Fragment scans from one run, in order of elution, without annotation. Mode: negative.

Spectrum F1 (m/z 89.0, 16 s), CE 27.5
88.0/36
89.0/999

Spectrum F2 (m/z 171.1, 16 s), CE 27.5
111.3/24
125.1/37
126.3/78
127.1/221
128.1/34
138.8/21
151.9/18
153.0/186
154.1/20
171.0/999

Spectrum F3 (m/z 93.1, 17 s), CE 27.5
92.0/40
93.0/999

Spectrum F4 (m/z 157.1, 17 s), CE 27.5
111.1/25
112.9/71
127.0/9
139.1/79
157.1/999

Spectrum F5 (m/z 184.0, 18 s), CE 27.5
68.9/75
88.9/396
97.0/328
101.0/202
110.9/101
125.1/236
139.0/999
141.0/204
155.1/234
164.9/798

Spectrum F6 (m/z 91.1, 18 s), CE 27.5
58.9/38
71.0/70
89.0/52
90.9/999

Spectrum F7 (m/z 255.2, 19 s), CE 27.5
210.0/48
210.9/119
218.9/72
233.0/77
235.9/150
236.9/999
238.0/108
245.8/61
246.8/78
255.2/537

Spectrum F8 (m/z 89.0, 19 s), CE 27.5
88.0/79
88.9/999

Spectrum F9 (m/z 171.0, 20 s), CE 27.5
113.2/34
123.1/19
125.0/55
125.9/62
127.0/250
141.9/25
143.0/23
151.8/104
153.1/252
171.0/999

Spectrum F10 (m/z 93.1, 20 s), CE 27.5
92.9/999

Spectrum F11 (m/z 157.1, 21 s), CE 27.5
94.9/7
96.1/8
112.0/8
113.0/45
114.0/8
128.0/12
138.3/17
139.0/72
142.1/9
157.1/999

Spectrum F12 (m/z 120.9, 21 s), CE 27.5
76.9/48
93.0/9
121.0/999

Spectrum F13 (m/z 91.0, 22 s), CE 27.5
59.0/46
70.9/95
89.0/25
91.0/999

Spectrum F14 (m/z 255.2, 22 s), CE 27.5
138.1/32
193.1/29
196.5/32
211.0/51
233.1/48
235.9/46
236.9/999
238.0/122
245.4/50
255.3/174

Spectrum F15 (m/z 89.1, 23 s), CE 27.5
87.9/82
88.9/999

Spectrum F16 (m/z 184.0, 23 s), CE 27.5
89.0/613
97.0/115
109.0/140
110.2/124
121.1/133
125.1/198
138.9/999
140.0/186
153.0/265
165.0/388

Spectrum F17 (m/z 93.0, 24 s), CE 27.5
92.4/60
93.0/999

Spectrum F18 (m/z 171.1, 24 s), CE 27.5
59.1/14
125.1/22
126.0/9
127.1/221
129.9/19
143.1/21
151.9/9
153.2/188
154.2/17
171.1/999

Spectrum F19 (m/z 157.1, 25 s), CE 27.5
95.1/9
100.9/11
111.0/10
112.0/10
113.0/67
127.1/7
130.0/12
138.0/6
139.0/50
157.0/999

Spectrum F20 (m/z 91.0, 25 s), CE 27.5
59.0/46
71.0/33
89.0/18
91.0/999

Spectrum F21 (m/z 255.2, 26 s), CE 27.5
193.3/46
211.2/150
233.9/75
236.9/999
237.5/77
238.3/134
245.0/93
246.0/82
246.9/46
255.3/152

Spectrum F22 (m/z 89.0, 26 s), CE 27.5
88.0/65
89.0/999

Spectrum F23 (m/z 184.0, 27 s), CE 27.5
68.9/151
89.0/558
96.2/124
100.9/160
124.9/123
139.1/850
140.1/106
154.8/205
165.1/999
166.0/329

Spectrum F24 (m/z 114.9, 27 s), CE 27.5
71.1/11
87.2/13
96.8/18
115.0/999

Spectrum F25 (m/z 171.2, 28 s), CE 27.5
87.0/19
125.0/42
126.5/77
127.1/188
128.1/79
129.0/23
152.1/86
153.2/170
154.1/52
171.1/999

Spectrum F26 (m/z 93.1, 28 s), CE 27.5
92.3/54
93.0/999

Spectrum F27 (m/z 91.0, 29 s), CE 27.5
59.0/55
70.9/63
88.9/40
91.0/999

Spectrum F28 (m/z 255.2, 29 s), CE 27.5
181.1/44
199.1/45
211.1/159
235.9/173
236.9/999
238.1/120
246.0/39
246.8/54
254.9/217
255.6/367

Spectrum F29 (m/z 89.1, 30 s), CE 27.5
61.0/5
70.9/9
88.9/999

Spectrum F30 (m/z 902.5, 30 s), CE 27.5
775.0/173
822.7/262
862.1/223
870.3/999
880.2/84

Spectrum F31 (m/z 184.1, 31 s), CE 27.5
57.0/260
89.0/743
108.8/208
121.1/267
139.1/999
141.1/192
156.1/191
165.0/871
165.9/437
167.0/196

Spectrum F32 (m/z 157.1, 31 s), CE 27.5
94.9/7
111.0/14
111.9/11
112.9/109
125.1/9
127.0/6
138.3/25
139.0/58
140.2/7
157.1/999

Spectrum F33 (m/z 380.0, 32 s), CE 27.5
158.9/96
177.0/19
180.9/20
264.0/26
282.0/999
283.1/81
336.0/65
360.8/23
361.9/131
362.9/25

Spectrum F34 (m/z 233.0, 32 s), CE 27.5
126.9/18
145.0/999
171.0/170
214.9/53

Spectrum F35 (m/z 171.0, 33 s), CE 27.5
126.9/999
171.0/41

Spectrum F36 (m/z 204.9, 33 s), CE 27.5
86.9/10
125.0/999
126.1/14
130.9/13
144.9/11
159.7/19
161.1/74
169.0/16
187.0/739
205.2/10

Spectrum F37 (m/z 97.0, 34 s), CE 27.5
79.0/13
97.0/999

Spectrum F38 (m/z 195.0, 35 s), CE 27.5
96.9/31
177.0/999

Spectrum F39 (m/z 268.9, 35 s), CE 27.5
96.9/10
171.1/999
250.9/26

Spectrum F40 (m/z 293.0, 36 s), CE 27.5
195.0/999

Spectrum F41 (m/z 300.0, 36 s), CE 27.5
96.9/734
166.0/31
181.0/42
184.1/134
198.9/999
200.9/58
252.0/12
258.1/12
264.1/189
282.1/935

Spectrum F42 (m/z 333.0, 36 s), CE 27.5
152.9/999
154.0/23
171.0/19
241.0/619
242.0/21

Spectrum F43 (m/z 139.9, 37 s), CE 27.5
78.9/999
139.9/537

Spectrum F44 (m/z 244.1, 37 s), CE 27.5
97.0/999
128.0/16
146.0/200
168.0/31
180.3/33
181.3/212
181.9/751
197.7/13
199.5/806
226.1/12

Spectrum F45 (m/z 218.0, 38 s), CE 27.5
167.9/999

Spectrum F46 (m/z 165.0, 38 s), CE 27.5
57.0/21
75.1/69
85.0/30
99.0/24
101.0/12
119.0/11
129.0/339
147.0/999
165.0/136

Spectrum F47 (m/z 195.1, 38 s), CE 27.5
75.0/20
98.9/42
129.0/999
140.9/12
159.0/165
177.0/393

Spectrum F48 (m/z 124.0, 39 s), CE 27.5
123.9/999

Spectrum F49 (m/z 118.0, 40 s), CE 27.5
72.9/16
73.9/68
89.0/11
98.1/7
118.0/999

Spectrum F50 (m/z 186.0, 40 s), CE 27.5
92.0/314
123.0/216
124.0/390
140.9/233
145.9/195
147.0/585
148.0/494
166.1/619
167.0/999
168.0/410

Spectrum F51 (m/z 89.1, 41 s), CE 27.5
59.0/112
71.0/180
88.9/999

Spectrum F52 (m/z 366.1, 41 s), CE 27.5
143.0/52
160.9/48
178.9/999
184.2/46
185.0/211
186.1/262
246.2/44
275.2/56
276.1/80
306.1/51

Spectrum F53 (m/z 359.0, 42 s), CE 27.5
173.1/250
179.0/999
220.9/204
242.1/210
269.2/144
272.8/248
274.0/348
275.0/183
298.8/141
341.1/162

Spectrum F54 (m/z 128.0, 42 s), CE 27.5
128.1/999

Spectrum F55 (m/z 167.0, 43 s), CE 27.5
97.0/5
123.9/349
125.0/6
166.9/999

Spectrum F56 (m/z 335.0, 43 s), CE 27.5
167.0/999

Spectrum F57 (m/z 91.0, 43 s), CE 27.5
59.0/20
71.1/26
89.1/28
91.1/999

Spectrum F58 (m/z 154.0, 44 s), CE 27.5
93.1/7
108.9/10
110.1/9
136.0/96
137.0/106
154.0/999

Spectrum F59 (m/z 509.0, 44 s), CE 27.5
167.0/999

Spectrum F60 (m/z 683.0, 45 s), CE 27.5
220.9/32
280.9/51
323.1/43
340.9/999
443.0/13
502.8/98
520.9/17
604.6/25
622.2/20
622.9/112

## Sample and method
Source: Rattus norvegicus
MS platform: Thermo Q Exactive Orbitrap
Material: brain tissue
Method: negative mode, reversed phase C18-PFP
This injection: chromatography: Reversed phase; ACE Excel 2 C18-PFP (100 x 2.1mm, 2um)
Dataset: Cocaine administration and withdrawal
